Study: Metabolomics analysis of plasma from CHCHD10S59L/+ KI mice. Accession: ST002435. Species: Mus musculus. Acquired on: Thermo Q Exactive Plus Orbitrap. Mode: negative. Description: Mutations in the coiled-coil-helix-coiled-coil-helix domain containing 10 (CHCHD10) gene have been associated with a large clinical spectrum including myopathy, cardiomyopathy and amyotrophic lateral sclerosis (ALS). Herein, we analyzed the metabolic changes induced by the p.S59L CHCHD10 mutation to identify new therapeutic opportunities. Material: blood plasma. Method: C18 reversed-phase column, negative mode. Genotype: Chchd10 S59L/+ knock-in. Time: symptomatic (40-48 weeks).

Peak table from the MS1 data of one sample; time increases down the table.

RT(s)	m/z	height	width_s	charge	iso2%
527	454.239	2.5e5	3	1	-
528	494.178	1.8e5	3	1	-
528	372.193	4.5e5	4	1	-
528	314.173	3.9e5	9	-	-
528	266.995	4.2e5	5	-	-
529	232.023	1.8e5	3	-	-
529	258.146	6.2e5	3	1	-
529	313.152	4.4e5	4	1	-
529	248.117	3.4e5	4	-	-
529	128.034	3.1e5	94	-	-
529	315.107	2.1e5	4	-	-
529	75.007	8.7e5	110	-	-
529	118.926	3.3e5	2	-	-
529	196.134	1.6e5	3	-	-
529	120.044	3.6e5	4	1	-
529	313.081	3.3e5	3	1	-
529	259.014	3.2e5	6	1	-
529	188.035	2.7e5	7	-	-
529	111.080	1.9e5	2	-	-
530	116.049	3.8e5	10	-	-
530	265.031	1.8e5	6	-	-
530	273.008	6.6e5	7	1	-
530	274.070	3.2e5	3	-	-
530	294.096	1.9e5	4	-	-
531	252.086	2.1e5	4	-	-
532	118.926	3.3e5	3	-	-
532	269.103	1.6e5	6	-	-
532	244.119	3.5e5	5	-	-
532	211.097	1.9e5	5	-	-
532	427.219	1.7e5	4	-	-
532	443.214	2.4e5	3	1	-
532	456.201	7.4e5	4	1	5
532	310.134	2.3e5	5	1	-
532	474.212	1.6e5	3	-	-
533	227.092	4.2e5	10	-	-
533	124.006	1.7e5	6	-	-
533	207.066	5.3e5	7	1	-
533	231.041	2.0e5	6	-	-
533	318.005	8.9e5	6	1	-
533	278.107	1.9e5	4	-	-
533	258.038	1.6e5	6	-	-
533	211.038	6.4e5	6	1	10
533	109.065	3.7e5	4	-	-
533	290.010	3.0e5	5	-	-
534	175.085	7.2e5	5	1	-
534	160.039	1.8e5	3	-	-
534	391.136	8.8e5	4	1	-
534	304.026	4.0e5	6	-	-
534	400.083	2.9e5	4	-	-
534	385.992	2.2e5	6	1	-
534	256.119	1.9e5	5	-	-
534	325.022	5.2e5	7	-	-
534	385.118	3.6e5	4	1	-
534	294.989	2.9e5	5	1	-
534	407.100	2.5e5	4	-	-
535	413.118	3.2e5	4	1	-
535	129.091	4.3e5	6	-	-
535	275.008	1.7e5	6	-	-
535	359.125	7.9e5	3	1	-
535	331.039	4.1e5	8	1	-
535	240.085	1.1e6	4	-	-
535	253.023	3.1e5	6	-	-
535	334.982	1.7e5	6	-	-
535	241.057	1.6e5	5	-	-
535	393.010	1.6e5	6	-	-
536	118.926	3.4e5	3	-	-
536	100.932	2.3e5	1	-	-
537	118.926	3.4e5	2	-	-
537	243.124	2.0e5	8	-	-
537	274.070	8.4e5	4	1	-
538	299.114	1.8e5	5	-	-
539	229.108	7.9e5	4	1	-
539	349.178	1.6e5	3	-	-
539	184.097	8.2e5	4	1	-
539	326.123	3.0e5	6	1	-
539	252.086	1.9e5	3	-	-
539	199.097	2.7e5	5	-	-
540	217.108	5.1e5	4	1	-
540	228.124	1.9e5	4	-	-
541	118.926	3.1e5	3	-	-
541	294.097	1.9e5	5	-	-
541	225.074	2.6e5	5	-	-
542	220.955	5.0e5	3	-	-
542	118.926	3.2e5	1	-	-
542	249.958	2.4e5	3	-	-
542	121.028	1.1e6	5	1	-
542	115.075	3.4e5	15	-	-
543	189.016	6.1e5	3	1	-
543	250.988	2.9e5	3	-	-
543	451.293	3.0e5	3	1	-
543	272.151	1.6e5	4	-	-
544	118.926	3.1e5	3	-	-
544	257.094	5.0e5	3	1	-
545	304.188	2.2e5	4	1	-
545	130.065	2.0e5	3	-	-
545	218.046	3.9e5	3	1	-
545	259.014	3.1e5	6	-	-
545	265.031	1.9e5	6	-	-
545	174.055	9.9e5	3	1	-
545	190.050	8.3e5	3	1	-
545	519.356	1.8e5	3	1	-
546	282.146	2.2e5	3	-	-
546	103.919	5.2e5	51	-	-
546	240.028	4.0e5	3	-	-
546	118.926	3.2e5	2	-	-
546	127.075	6.7e5	4	1	-
546	445.079	2.6e5	4	1	-
546	275.104	2.0e5	3	-	-
546	239.054	2.0e5	4	-	-
547	151.039	4.6e5	4	-	-
547	383.219	4.2e5	3	1	-
547	242.140	5.2e5	4	1	-
547	194.045	2.6e5	4	-	-
547	373.190	2.2e5	3	1	32
548	281.115	3.2e5	3	1	-
548	159.102	3.6e5	5	-	-
548	231.124	2.2e5	4	-	-
549	145.086	2.1e5	3	-	-
549	273.008	1.7e5	8	-	-
549	218.082	8.7e5	4	-	-
549	241.119	2.3e5	3	-	-
549	373.177	2.0e5	3	1	-
550	419.170	3.9e5	6	1	-
550	118.926	3.0e5	2	-	-
550	369.117	1.8e5	4	-	-
550	347.136	1.0e6	3	1	-
550	198.113	8.8e5	3	1	-
550	96.968	2.2e5	38	-	-
551	371.219	7.7e5	6	1	-
551	361.191	2.5e5	3	1	28
551	457.166	1.8e5	3	1	-
551	398.230	5.7e5	3	1	-
551	160.076	4.9e5	3	1	-
551	118.926	3.1e5	2	-	-
552	173.926	2.4e5	32	-	-
552	212.129	1.9e5	3	-	-
552	163.076	1.8e5	4	-	-
552	490.239	1.7e5	4	1	-
552	272.055	9.2e5	3	1	-
552	465.309	2.4e5	3	1	-
552	340.042	2.0e5	3	-	-
552	444.234	1.7e5	4	1	-
553	242.013	1.1e6	5	1	5
553	283.167	5.6e5	3	1	-
553	224.129	2.4e5	7	-	-
553	228.124	9.4e5	3	1	-
553	310.167	2.1e5	3	-	-
553	210.150	1.9e5	3	-	-
554	183.066	2.2e5	3	-	-
555	229.108	5.3e5	4	1	-
555	201.113	5.5e5	5	1	-
555	357.204	5.0e5	5	1	-
555	242.140	6.9e5	3	1	-
555	198.150	4.0e5	3	1	-
555	310.128	1.8e5	3	-	-
556	279.085	1.7e5	4	-	-
556	257.103	9.5e5	5	1	-
556	244.119	1.8e5	4	-	-
557	493.207	7.2e5	3	1	36
557	203.002	4.2e5	6	-	-
557	169.086	1.6e5	6	-	-
557	227.092	7.7e5	4	1	-
558	118.926	3.3e5	6	-	-
558	229.119	4.2e5	4	1	-
558	251.102	2.7e5	4	-	-
558	190.928	2.7e5	60	-	-
558	245.103	4.9e5	4	1	-
558	261.135	4.1e5	7	1	-
558	355.225	3.0e5	3	1	-
559	307.134	2.1e5	4	-	-
559	245.151	2.7e5	4	1	-
561	238.072	9.1e5	3	1	-
561	90.932	2.1e5	53	-	-
561	263.091	9.2e5	4	1	-
561	331.078	1.8e5	4	-	-
562	118.926	3.1e5	3	-	-
562	331.097	2.3e5	4	1	-
562	214.145	1.1e6	4	1	-
563	353.209	6.7e5	3	1	-
563	308.112	3.5e5	3	1	-
563	167.034	2.2e5	5	-	-
563	218.111	1.7e5	7	-	-
563	485.107	1.6e5	4	-	-
564	298.130	3.9e5	4	1	-
564	239.090	3.1e5	5	-	-
564	241.156	1.7e5	4	-	-
564	118.926	3.3e5	4	-	-
564	197.093	2.0e5	3	-	-
564	117.918	5.2e5	38	-	-
565	171.102	2.2e5	5	-	-
565	306.102	5.3e5	4	-	-
566	257.101	3.8e5	4	1	-
566	283.119	6.8e5	4	1	-
567	285.183	4.8e5	3	1	-
567	369.204	6.1e5	3	1	-
567	185.081	2.9e5	9	-	-
567	433.256	7.1e5	5	1	-
567	455.150	2.7e5	3	1	-
567	336.105	2.5e5	3	1	-
567	373.177	3.6e5	3	1	-
568	322.128	3.9e5	3	1	-
568	118.926	3.2e5	2	-	-
568	487.176	2.3e5	6	1	-
568	259.119	2.3e5	5	-	-
568	391.201	1.7e5	5	-	-
568	114.933	6.3e5	34	-	-
568	156.102	2.9e5	10	-	-
568	433.073	2.3e5	3	-	-
568	130.065	1.9e5	3	-	-
568	365.086	1.1e6	3	1	-
569	231.087	4.6e5	4	-	-
570	200.092	4.0e5	9	1	-
570	230.082	2.6e5	4	-	-
570	373.235	3.8e5	4	1	-
570	329.123	3.7e5	4	1	-
571	221.082	4.2e5	4	1	-
571	114.933	5.7e5	2	-	-
571	258.171	1.7e5	3	-	-
572	299.162	9.2e5	4	1	6
572	184.915	2.3e5	44	-	-
572	213.964	7.2e5	16	-	-
572	323.198	2.5e5	4	1	-
572	547.387	2.0e5	2	-	-
573	152.034	1.7e5	4	-	-
573	375.206	8.9e5	3	1	32
573	321.219	2.0e5	3	-	-
574	471.181	9.0e5	3	1	7
574	453.223	4.7e5	3	1	-
574	175.959	2.8e5	46	-	-
574	239.076	2.0e5	4	-	-
574	257.101	5.0e5	3	1	-
574	118.926	3.2e5	2	-	-
574	339.229	3.0e5	3	-	-
574	211.097	3.0e5	16	-	-
574	370.915	2.5e5	6	-	-
574	152.042	8.3e5	6	-	-
574	225.113	2.9e5	4	-	-
574	311.112	2.5e5	3	-	-
574	159.102	5.5e5	3	1	-
574	168.102	2.3e5	3	-	-
575	171.982	2.3e5	5	-	-
575	428.943	4.0e5	5	1	-
575	245.103	1.8e5	5	-	-
575	366.972	8.6e5	6	1	-
575	360.955	8.1e5	5	-	-
575	484.984	7.6e5	4	-	-
575	110.975	4.4e5	7	-	-
575	92.025	4.1e5	4	-	-
575	434.960	3.8e5	5	-	-
575	496.930	1.8e5	5	-	-
576	244.028	2.6e5	8	-	-
576	254.067	3.1e5	3	-	-
576	108.020	2.0e5	6	-	-
576	234.004	1.9e5	5	-	-
576	117.918	3.8e5	3	-	-
576	288.956	3.3e5	5	-	-
576	234.077	2.4e5	9	-	-
576	355.224	2.1e5	3	-	-
576	219.951	1.9e5	46	-	-
577	268.156	4.6e5	3	-	-
577	304.915	2.5e5	44	-	-
577	143.107	5.5e5	1	-	-
577	92.025	2.5e5	2	-	-
578	207.066	3.7e5	3	1	-
578	255.085	2.9e5	3	-	-
578	230.905	1.7e5	4	-	-
578	143.107	5.6e5	2	-	-
578	310.932	5.0e5	38	-	-
578	164.927	4.3e5	46	-	-
578	248.961	7.6e5	39	-	-
578	378.919	3.3e5	33	-	-
578	245.140	3.1e5	6	1	-
578	192.928	2.6e5	46	-	-
579	231.087	1.7e5	3	-	-
579	486.212	3.5e5	3	1	-
579	117.918	4.4e5	2	-	-
579	316.948	3.9e5	34	-	-
579	226.966	1.7e5	5	-	-
580	311.162	3.0e5	5	-	-
580	229.127	2.0e5	6	-	-
580	92.025	1.6e5	1	-	-
580	213.032	1.9e5	2	-	-
581	557.218	3.9e5	3	1	-
581	325.214	2.8e5	4	-	-
581	361.190	9.7e5	3	1	33
581	100.932	2.9e5	1	-	-
581	329.161	2.8e5	4	-	-
581	253.106	2.7e5	4	-	-
581	458.168	3.8e5	4	-	-
581	313.177	3.6e5	3	-	-
581	255.073	3.0e5	5	-	-
581	513.319	2.8e5	3	-	-
581	232.127	2.2e5	4	-	-
581	388.209	2.0e5	4	-	-
581	187.430	1.8e5	3	-	-
582	435.131	1.0e6	3	-	-
582	169.086	5.4e5	4	-	-
582	213.113	3.2e5	5	-	-
582	123.080	2.4e5	4	-	-
582	645.219	2.2e5	3	-	-
582	270.021	1.9e5	2	-	-
582	509.136	1.8e5	2	-	-
582	201.113	1.6e5	6	-	-
582	309.005	8.9e5	4	-	-
582	318.041	6.1e5	5	1	-
582	328.026	2.0e5	4	-	-
582	239.060	2.0e5	3	-	-
582	457.123	1.8e5	3	-	-
582	638.201	1.8e5	3	-	-
582	291.019	1.7e5	3	-	-
582	335.026	1.7e5	6	-	-
582	225.053	9.0e5	5	1	-
582	428.114	8.8e5	3	1	-
582	348.998	3.6e5	5	-	-
582	304.026	3.5e5	4	-	-
582	496.102	2.2e5	4	-	-
582	292.117	2.1e5	3	-	-
582	453.105	2.0e5	3	-	-
582	147.029	2.0e5	1	-	-
582	141.091	1.7e5	4	-	-
582	346.058	1.6e5	6	-	-
583	332.021	1.0e6	5	-	-
583	287.023	4.7e5	4	-	-
583	113.023	2.9e5	337	-	-
583	210.113	2.7e5	9	-	-
583	97.065	2.2e5	4	-	-
583	153.091	1.7e5	4	-	-
583	181.050	1.7e5	3	-	-
583	269.036	1.7e5	7	-	-
583	454.239	5.3e5	3	1	-
583	289.023	3.2e5	5	-	-
583	96.959	2.7e5	47	-	-
583	431.123	2.5e5	3	-	-
583	651.236	2.4e5	3	-	-
583	375.203	1.7e5	4	-	-
583	114.933	6.3e5	12	-	-
583	267.039	5.5e5	6	-	-
583	324.055	3.4e5	5	-	-
583	436.135	3.0e5	3	-	-
583	245.056	2.7e5	5	-	-
583	503.120	2.5e5	4	-	-
583	513.228	2.0e5	2	-	-
583	310.007	1.9e5	3	-	-
583	451.105	1.6e5	4	-	-
583	145.050	9.6e5	74	-	-
583	118.926	3.8e5	11	-	-
583	343.188	3.3e5	10	-	-
583	293.041	2.6e5	5	-	-
584	131.034	4.6e5	210	-	-
584	129.018	1.8e5	2	-	-
584	361.151	3.9e5	3	-	-
584	400.008	2.2e5	6	-	-
584	295.167	1.9e5	2	-	-
584	345.055	9.9e5	7	-	-
584	407.025	3.7e5	6	-	-
584	175.097	2.4e5	15	-	-
584	121.028	2.1e5	44	-	-
584	263.004	1.8e5	4	-	-
584	318.204	5.5e5	3	-	-
585	114.933	6.3e5	12	-	-
585	413.042	2.9e5	7	-	-
585	258.135	6.7e5	3	1	-
585	107.049	2.8e5	2	-	-
585	269.140	2.3e5	5	-	-
586	189.002	5.5e5	7	-	-
586	254.995	4.4e5	5	1	-
586	118.926	3.6e5	2	-	-
586	299.162	3.2e5	9	-	-
586	212.002	1.8e5	9	-	-
587	353.209	3.8e5	3	-	-
587	188.010	9.0e5	7	1	-
587	107.049	2.7e5	5	-	-
588	226.145	2.7e5	3	-	-
588	154.022	5.5e5	11	-	-
588	213.074	2.8e5	9	-	-
588	165.978	2.5e5	23	-	-
588	189.113	2.1e5	4	-	-
588	254.101	1.9e5	5	-	-
588	255.124	9.4e5	4	1	-
588	301.061	2.6e5	4	-	-
588	277.106	1.8e5	3	-	-
589	239.090	1.1e6	4	1	-
589	259.119	7.6e5	3	1	-
589	271.117	4.9e5	4	1	-
589	203.129	5.4e5	4	1	-
589	162.055	3.1e5	3	-	-
589	307.078	2.5e5	4	-	-
589	339.104	1.7e5	4	-	-
589	118.926	3.4e5	5	-	-
590	525.228	4.5e5	3	1	-
590	451.207	2.7e5	4	1	-
590	280.117	1.8e5	3	-	-
590	373.190	9.4e5	3	1	29
590	295.167	6.4e5	3	1	-
590	400.209	3.0e5	3	-	-
591	135.008	2.1e5	11	-	-
591	109.028	3.6e5	11	-	-
591	265.106	7.8e5	4	1	-
591	152.034	2.4e5	4	-	-
591	252.070	2.4e5	3	-	-
